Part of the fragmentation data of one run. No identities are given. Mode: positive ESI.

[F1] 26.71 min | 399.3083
over 60%:
399.3090
5 to 25%:
74.0974 / 81.0179 / 83.0839 / 101.0700 / 122.0620 / 136.0750 / 193.1035 / 270.2280 / 327.1836 / 341.1851 / 384.1612
up to 5%:
111.0048 / 184.1119 / 194.0271

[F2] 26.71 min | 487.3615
over 60%:
487.3617
5 to 25%:
90.9771 / 165.1122 / 166.1145
up to 5%:
81.0226 / 83.0141 / 134.1060 / 149.1213 / 158.9662 / 160.0759 / 169.1009 / 174.1247 / 194.1162 / 195.1160 / 205.0939 / 216.9214 / 217.0811 / 222.1299 / 224.1035 / 225.1109 / 231.1351 / 234.1254 / 239.1140 / 275.1660 / 291.1613 / 306.2379 / 316.1274 / 470.3785

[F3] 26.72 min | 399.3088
over 60%:
399.3085
5 to 25%:
74.0957 / 81.0227 / 90.9762 / 102.1264 / 160.1077 / 194.1134 / 209.1156 / 263.1266 / 367.0437
up to 5%:
99.0318 / 136.0729 / 158.0974 / 167.0651 / 175.1305 / 229.1042 / 245.0766 / 273.1448 / 367.1757

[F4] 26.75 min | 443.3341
over 60%:
443.3353
5 to 25%:
67.0545 / 308.1392 / 441.1745
up to 5%:
90.9743 / 189.1040 / 190.0982 / 206.0984 / 229.1063 / 254.0696 / 403.2337 / 409.2540 / 414.3144

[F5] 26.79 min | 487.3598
over 60%:
487.3610
5 to 25%:
165.1151 / 194.1146
up to 5%:
80.9479 / 95.0218 / 108.0458 / 113.1330 / 115.0586 / 122.0575 / 124.0876 / 148.1108 / 150.0894 / 174.1246 / 200.1061 / 208.1123 / 210.1165 / 210.1263 / 219.1079 / 226.9529 / 234.1253 / 248.0994 / 290.1915 / 306.2394 / 346.2498 / 351.2107 / 456.3617 / 485.3845 / 485.4977

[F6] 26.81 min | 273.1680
over 60%:
273.1673
5 to 25%:
85.0386 / 93.0699 / 131.9624 / 149.0887 / 172.9915 / 176.9820 / 247.1614
up to 5%:
218.9944

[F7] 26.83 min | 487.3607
over 60%:
487.3623
5 to 25%:
88.1061 / 90.9770 / 165.1133 / 194.1136 / 215.0328 / 271.9360 / 415.2745
up to 5%:
80.9482 / 81.0169 / 108.0415 / 123.0668 / 193.1079 / 210.1072 / 217.0803 / 288.1762 / 290.0984 / 290.1947 / 302.1527 / 306.2446 / 344.2009 / 355.2834 / 358.2488 / 361.2777 / 381.2024 / 385.1992 / 416.2039 / 468.4128

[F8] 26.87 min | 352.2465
over 60%:
81.0182
25 to 60%:
194.1142
5 to 25%:
80.9482 / 82.0214 / 94.0278 / 108.0414 / 122.0486 / 123.0407 / 136.0728 / 150.0899 / 164.1062 / 165.1168 / 180.1104 / 183.1048 / 185.1169 / 193.0831 / 210.1133 / 264.1670
up to 5%:
83.0825 / 109.0255 / 121.0672 / 175.1419 / 183.0371 / 192.0989 / 211.1123 / 215.0693 / 232.1033 / 267.0964

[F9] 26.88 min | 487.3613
over 60%:
487.3601
5 to 25%:
148.1145 / 165.1113 / 170.0971 / 194.1140 / 208.1101 / 351.1832
up to 5%:
80.9469 / 90.9756 / 158.9617 / 172.1106 / 194.1019 / 216.9196 / 226.9553 / 248.1407 / 252.1734 / 260.1405 / 267.0988 / 281.9397 / 292.2055 / 292.6881 / 306.2354 / 350.2556 / 352.2501 / 419.2730 / 456.2346 / 475.6864 / 485.3811

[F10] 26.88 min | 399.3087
over 60%:
399.3081
5 to 25%:
81.0175 / 174.0914 / 205.0534 / 244.1218 / 265.1053 / 273.1447 / 310.3105
up to 5%:
90.9757 / 217.1089 / 264.1747 / 311.1210 / 326.2840 / 333.1704 / 354.1758 / 379.1761

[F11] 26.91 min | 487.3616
over 60%:
487.3618
5 to 25%:
81.0176 / 122.0592 / 130.1603 / 150.0882 / 158.9625 / 177.1491 / 306.2252
up to 5%:
80.9477 / 111.0412 / 132.0721 / 138.0641 / 158.0970 / 165.1120 / 210.1120 / 213.0198 / 216.9239 / 236.1372 / 252.1740 / 291.1964 / 304.2046 / 318.2209 / 329.2203 / 386.2896 / 427.4176 / 432.3600 / 456.4098 / 470.3751

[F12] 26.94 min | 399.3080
over 60%:
399.3071
5 to 25%:
59.0601 / 81.0183 / 82.0206 / 90.9771 / 94.0280 / 136.0712 / 144.0828 / 148.0775 / 150.0907 / 157.0924 / 171.0633 / 188.0553 / 241.9735 / 260.1406 / 297.1533 / 331.0758 / 357.2772 / 369.1935 / 371.1720 / 383.2057

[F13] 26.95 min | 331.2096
over 60%:
331.2144
25 to 60%:
158.0974
5 to 25%:
77.0385 / 92.9808 / 111.0424 / 134.0986 / 137.0988 / 139.0713 / 170.0975 / 170.1168 / 171.1032 / 172.1138 / 173.1150 / 186.0885 / 194.1105 / 246.1310 / 256.1161 / 258.1248 / 285.1441 / 292.1359 / 299.1581 / 300.1638 / 301.1693 / 315.1862
up to 5%:
302.1918

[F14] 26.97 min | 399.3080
over 60%:
399.3097
5 to 25%:
81.0183 / 85.1005 / 128.9526 / 190.0906 / 229.0434 / 261.1322 / 370.8305
up to 5%:
165.1105 / 187.0840 / 192.1376 / 197.1169 / 217.1067 / 333.2045 / 339.1820

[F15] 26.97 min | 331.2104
over 60%:
331.2104
5 to 25%:
73.0287 / 98.9863 / 128.9532 / 158.0965 / 171.1037 / 185.1147 / 194.1166 / 222.1276 / 288.1231 / 301.1710
up to 5%:
123.0789 / 142.8911 / 211.1081 / 232.1316 / 261.1521 / 297.3385

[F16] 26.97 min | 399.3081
over 60%:
399.3097
5 to 25%:
59.0609 / 77.0057 / 81.0187 / 83.0227 / 86.0052 / 94.0267 / 101.0737 / 150.0908 / 369.8387
up to 5%:
199.1375 / 210.1115 / 273.0667 / 333.2610 / 368.1820

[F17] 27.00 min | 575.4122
over 60%:
575.4130
5 to 25%:
81.0678 / 97.0298 / 97.1008 / 133.0235 / 158.0978 / 158.9640 / 160.1103 / 179.0620 / 196.0764 / 199.1294 / 200.1428 / 222.1250 / 247.0536 / 254.1863 / 308.2415 / 329.1971 / 433.3647 / 434.2884 / 438.0784 / 466.4445 / 469.3262 / 506.4314 / 508.4036 / 558.5072 / 573.3464 / 573.4957 / 573.5189

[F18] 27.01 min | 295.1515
over 60%:
90.9769
5 to 25%:
158.9644 / 237.1102
up to 5%:
71.0852 / 91.9828 / 123.0436 / 139.0711 / 139.1120 / 149.0927 / 160.9662 / 179.0748 / 181.0837 / 183.1045 / 195.1035 / 226.9512 / 237.0737 / 256.2741

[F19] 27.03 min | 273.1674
over 60%:
273.1685
5 to 25%:
64.9258 / 101.0712 / 125.0956 / 126.0944 / 128.0678 / 148.9796 / 157.0608 / 162.1273 / 172.9894 / 249.9291

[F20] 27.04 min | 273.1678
over 60%:
273.1679
5 to 25%:
70.0630 / 121.0996 / 131.9606 / 172.9911 / 177.9671 / 193.0055 / 221.0709 / 239.1922 / 243.1082 / 259.1271
up to 5%:
180.0862 / 231.1463

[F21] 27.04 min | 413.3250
over 60%:
413.3248
5 to 25%:
99.0462 / 107.0686 / 130.9558 / 173.1102 / 200.0990 / 219.1826 / 222.1364 / 257.1208 / 271.1480 / 279.1232 / 301.1447 / 370.3452
up to 5%:
349.1654

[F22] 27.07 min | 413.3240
over 60%:
413.3232
5 to 25%:
59.0603 / 84.0813 / 95.0873 / 100.0858 / 102.1262 / 102.1335 / 103.1295 / 111.1170 / 166.1128 / 188.1380 / 209.0583 / 213.0136 / 301.1503 / 331.2129 / 345.2109 / 365.2058
up to 5%:
205.0848 / 215.1275 / 307.2271 / 325.3277 / 344.2249

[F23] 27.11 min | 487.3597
over 60%:
487.3607
5 to 25%:
77.0395 / 81.0185 / 101.0731 / 165.1144 / 194.1178 / 395.1672
up to 5%:
94.0271 / 149.1323 / 151.0195 / 171.1077 / 173.1104 / 195.1204 / 226.9510 / 238.1642 / 249.1150 / 284.9978 / 287.2639 / 290.1516 / 306.2525 / 332.2381 / 351.0031 / 375.2827 / 427.2796 / 428.3314 / 454.3227 / 485.3944 / 485.4917

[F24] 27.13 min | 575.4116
over 60%:
575.4128
5 to 25%:
170.1051 / 173.1310 / 174.1263 / 177.1531 / 185.1183 / 187.1330 / 192.0877 / 198.1289 / 212.1439 / 236.1049 / 242.1927 / 278.1883 / 286.2489 / 295.2271 / 305.0939 / 333.2502 / 336.1840 / 356.1341 / 382.3172 / 420.3567 / 476.4226 / 518.9391 / 531.3801 / 573.4284 / 573.5194
up to 5%:
252.1812 / 322.2538

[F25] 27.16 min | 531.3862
over 60%:
531.3878
5 to 25%:
102.1278 / 235.1379
up to 5%:
57.0691 / 132.0809 / 169.0877 / 173.1208 / 174.1332 / 184.1136 / 186.0769 / 187.1205 / 191.0056 / 208.1084 / 211.1352 / 228.1712 / 239.1614 / 287.1244 / 348.2697 / 364.2937 / 374.2734 / 395.2044 / 430.3488 / 462.4114 / 488.4200 / 489.4073 / 512.4293 / 529.3718 / 529.4756

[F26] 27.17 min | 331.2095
over 60%:
331.2108
5 to 25%:
111.0785 / 118.0649 / 134.0949 / 143.0712 / 157.0885 / 174.1272 / 184.1185 / 194.0995 / 209.1183 / 259.1202 / 300.1554 / 301.1727 / 316.1992
up to 5%:
181.0872 / 255.1566 / 273.1500 / 299.1556

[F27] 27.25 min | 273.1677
over 60%:
273.1679
5 to 25%:
85.0658 / 121.9673 / 131.9598 / 175.1309 / 190.9985 / 201.0279
up to 5%:
106.0660 / 225.1628

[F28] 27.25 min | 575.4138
over 60%:
575.4110
5 to 25%:
85.1015 / 184.1185 / 195.1232 / 226.1563 / 242.1880 / 261.1497 / 264.1725 / 267.1967 / 296.2398 / 403.3475 / 552.8568 / 573.3799 / 573.5197
up to 5%:
101.0587 / 132.0805 / 186.1313 / 199.1345 / 247.0605 / 247.0883 / 250.1626 / 312.2768 / 361.2719 / 390.2234 / 417.3276 / 446.3734 / 488.4234 / 531.3220

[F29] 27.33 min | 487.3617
over 60%:
487.3613
5 to 25%:
81.0175 / 144.9970 / 165.1121 / 194.1205 / 216.9243 / 381.0090
up to 5%:
94.0247 / 102.9566 / 135.1055 / 149.0180 / 149.1209 / 164.1063 / 171.1041 / 175.1517 / 192.0988 / 199.1138 / 226.9504 / 234.1371 / 286.1581 / 290.1892 / 294.1266 / 304.2044 / 316.3027 / 350.2324 / 393.2036 / 485.3927 / 485.4912

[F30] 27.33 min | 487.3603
over 60%:
487.3606
25 to 60%:
165.1124
5 to 25%:
90.9747 / 94.0248 / 136.0749 / 158.9697 / 177.0651 / 194.1152 / 210.1072 / 215.0307 / 217.1183 / 222.1505 / 259.2229 / 458.3563
up to 5%:
253.2050 / 306.2437 / 353.1664 / 401.2973

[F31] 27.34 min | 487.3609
over 60%:
487.3598
5 to 25%:
150.0886 / 165.1121 / 194.1155 / 448.3461
up to 5%:
81.0169 / 90.9761 / 119.0886 / 134.0983 / 156.9549 / 158.9658 / 163.1100 / 184.1099 / 190.0702 / 196.1112 / 210.1135 / 260.1046 / 260.1373 / 261.0679 / 293.1751 / 304.2076 / 360.2682 / 370.1492 / 373.3611 / 401.4014 / 442.3593 / 456.4554 / 485.3435

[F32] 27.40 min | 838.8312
over 60%:
90.9767 / 226.9519
5 to 25%:
156.9546 / 158.9642 / 224.9403 / 294.9387 / 362.9265 / 430.9137 / 498.8985
up to 5%:
227.9547 / 292.9312 / 363.9287 / 496.8869 / 566.8855

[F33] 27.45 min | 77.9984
over 60%:
66.4896 / 71.4889 / 72.9361
25 to 60%:
57.4843 / 63.9965 / 68.9918 / 75.4949 / 76.4867
5 to 25%:
55.9385

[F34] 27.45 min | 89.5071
over 60%:
55.9343 / 77.9986 / 82.9965
25 to 60%:
57.9345 / 68.9927 / 81.9375 / 83.9964 / 87.0041
5 to 25%:
70.0151 / 72.9368 / 78.9976 / 88.0043
up to 5%:
54.9356 / 69.9935 / 70.9899 / 71.9322 / 75.9881 / 76.9855 / 77.0037

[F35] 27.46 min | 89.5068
over 60%:
55.9342
25 to 60%:
57.9342 / 81.9372
5 to 25%:
59.9305 / 72.9369 / 76.9867
up to 5%:
53.9385 / 56.9349 / 60.9300 / 70.9891 / 71.9286 / 79.9411 / 80.9401 / 82.9375

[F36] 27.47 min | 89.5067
over 60%:
55.9340 / 77.9987 / 82.9965
25 to 60%:
68.9933 / 81.9371 / 87.0042
5 to 25%:
57.9348 / 65.9921 / 71.9284 / 72.9373 / 78.9982 / 83.9975 / 88.0047
up to 5%:
53.9390 / 70.9898 / 71.9877 / 79.9419 / 80.9394

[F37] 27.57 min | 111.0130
over 60%:
68.9935 / 77.9989 / 82.9963 / 83.9968 / 98.9974
25 to 60%:
55.9342 / 78.9989 / 79.9957 / 84.9946 / 87.0039 / 88.0039 / 96.9992 / 97.9978 / 99.9486
5 to 25%:
56.9357 / 57.9353 / 59.9298 / 67.9349 / 69.9872 / 69.9935 / 70.9419 / 71.9915 / 76.0005 / 81.9362 / 83.9389 / 90.9909 / 97.0114 / 107.0125

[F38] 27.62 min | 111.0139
over 60%:
77.9985 / 82.9964
25 to 60%:
78.9985 / 83.9968 / 87.0037 / 98.0000
5 to 25%:
55.9344 / 57.9352 / 60.9858 / 66.9379 / 67.9353 / 68.9926 / 69.9875 / 77.9432 / 79.9993 / 81.9364 / 84.9976 / 86.9904 / 88.0033 / 97.0000 / 97.0159 / 98.9462 / 99.9505 / 100.9480 / 101.9492
up to 5%:
59.9302 / 68.9368 / 70.9412

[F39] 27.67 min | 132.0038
over 60%:
60.9862 / 88.9925 / 90.9882
25 to 60%:
62.9818 / 78.9969
5 to 25%:
45.9783 / 46.0638 / 55.9347 / 61.9264 / 62.9283 / 71.9288 / 72.9367 / 80.9921 / 84.9614 / 90.9037 / 113.9699 / 118.9964
up to 5%:
46.9875 / 63.9307 / 67.9249 / 69.0711 / 71.9797 / 74.9306 / 91.9287 / 96.9407 / 100.9417 / 100.9895 / 116.9891

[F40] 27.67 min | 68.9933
over 60%:
55.9342
5 to 25%:
56.9383 / 57.9325

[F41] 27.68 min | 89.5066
over 60%:
55.9344 / 82.9965
25 to 60%:
77.9993 / 81.9372 / 87.0033
5 to 25%:
57.9340 / 60.9857 / 61.0100 / 64.9751 / 66.9915 / 68.9515 / 68.9926 / 71.9296 / 71.9890 / 72.9365 / 78.9980 / 85.9427
up to 5%:
69.0042 / 73.9371 / 83.9965

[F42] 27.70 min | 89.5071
over 60%:
55.9341
25 to 60%:
81.9370
5 to 25%:
57.9352 / 59.9310 / 72.9367 / 83.9391
up to 5%:
49.0067 / 51.9404 / 53.9380 / 55.9808 / 56.9856 / 65.9693 / 69.0103 / 69.9388 / 79.9434 / 85.9320

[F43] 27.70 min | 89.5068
over 60%:
55.9339
25 to 60%:
81.9369
5 to 25%:
53.9386 / 57.9341 / 72.9370 / 82.9388 / 83.9392
up to 5%:
54.9372 / 59.9310 / 60.9847 / 61.9277 / 62.9882 / 71.9296 / 86.9068 / 87.9043

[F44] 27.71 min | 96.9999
over 60%:
72.0237
25 to 60%:
77.0150 / 77.0210
5 to 25%:
55.9326 / 56.9414 / 63.0178 / 64.0261 / 68.0084 / 69.0237 / 69.9378 / 77.9963 / 82.9568 / 93.0016

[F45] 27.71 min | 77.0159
over 60%:
63.9973
25 to 60%:
48.9727
5 to 25%:
46.9941 / 47.9646 / 55.9337 / 57.4846 / 57.9357 / 61.0105 / 62.0165 / 64.9685
up to 5%:
62.9905

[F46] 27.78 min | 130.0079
over 60%:
88.9816
25 to 60%:
60.9856 / 78.9967 / 88.9928 / 116.9878
5 to 25%:
76.0017 / 86.0183 / 106.9930
up to 5%:
62.0183 / 63.9284 / 68.9920 / 78.0124 / 84.0808 / 88.0087 / 88.1110 / 102.0126 / 102.0903 / 104.0104 / 112.9535 / 118.9688 / 124.9695 / 126.9742 / 130.0074

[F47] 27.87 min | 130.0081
over 60%:
60.9861 / 88.9923
25 to 60%:
62.9820 / 90.9880
5 to 25%:
57.9346 / 59.9306 / 72.9964 / 78.9972 / 80.9922 / 84.9601 / 118.9962
up to 5%:
45.9778 / 55.9337 / 58.0651 / 59.0610 / 62.9271 / 64.0175 / 67.9354 / 69.9349 / 73.0527 / 73.9353 / 81.0007 / 87.9768 / 90.9019 / 97.0104 / 105.0483 / 116.9982 / 118.9829

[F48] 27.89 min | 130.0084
over 60%:
88.9815
25 to 60%:
60.9858 / 78.9970 / 88.9930 / 116.9876
5 to 25%:
55.9338 / 70.0645 / 86.0181 / 88.1104 / 89.9401 / 96.9595 / 106.9936 / 124.9666
up to 5%:
62.0169 / 63.0019 / 70.9806 / 97.0075 / 98.9853 / 101.9368 / 102.0146 / 117.9844 / 130.0119

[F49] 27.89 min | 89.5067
over 60%:
68.9928 / 77.9979 / 81.9373 / 82.9962
25 to 60%:
55.9335 / 71.9278 / 72.9367 / 87.0035
5 to 25%:
67.9955 / 74.9384 / 77.0004 / 78.9986 / 82.0759

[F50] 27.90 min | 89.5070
over 60%:
55.9337 / 77.9986 / 82.9956
5 to 25%:
55.9818 / 60.9867 / 66.9913 / 68.8914 / 68.9565 / 68.9925 / 70.0136 / 72.9360 / 81.9367 / 84.9498 / 87.0032 / 88.0046

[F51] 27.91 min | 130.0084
over 60%:
60.9858 / 88.9925
25 to 60%:
62.9817 / 78.9971 / 90.9886
5 to 25%:
56.0498 / 57.9351 / 59.9300 / 62.9284 / 67.9343 / 70.0636 / 71.9286 / 80.9949 / 117.9375 / 118.9855 / 118.9943
up to 5%:
46.9853 / 55.0183 / 63.9418 / 68.9504 / 72.9381 / 77.0382 / 84.0801 / 85.9322 / 97.9971 / 105.0448 / 116.9881 / 117.0051

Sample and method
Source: Pseudomonas aeruginosa
Acquired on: timsTOF Pro
Preparation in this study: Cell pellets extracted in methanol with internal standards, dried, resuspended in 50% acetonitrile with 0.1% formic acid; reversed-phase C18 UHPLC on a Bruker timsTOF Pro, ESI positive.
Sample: material: bacterial cell pellet; time: grown to OD600 about 2; method: reversed-phase C18 LC-MS, ESI positive, timsTOF Pro; extract: methanol; strain: isolate CH4528; medium: LB medium
Data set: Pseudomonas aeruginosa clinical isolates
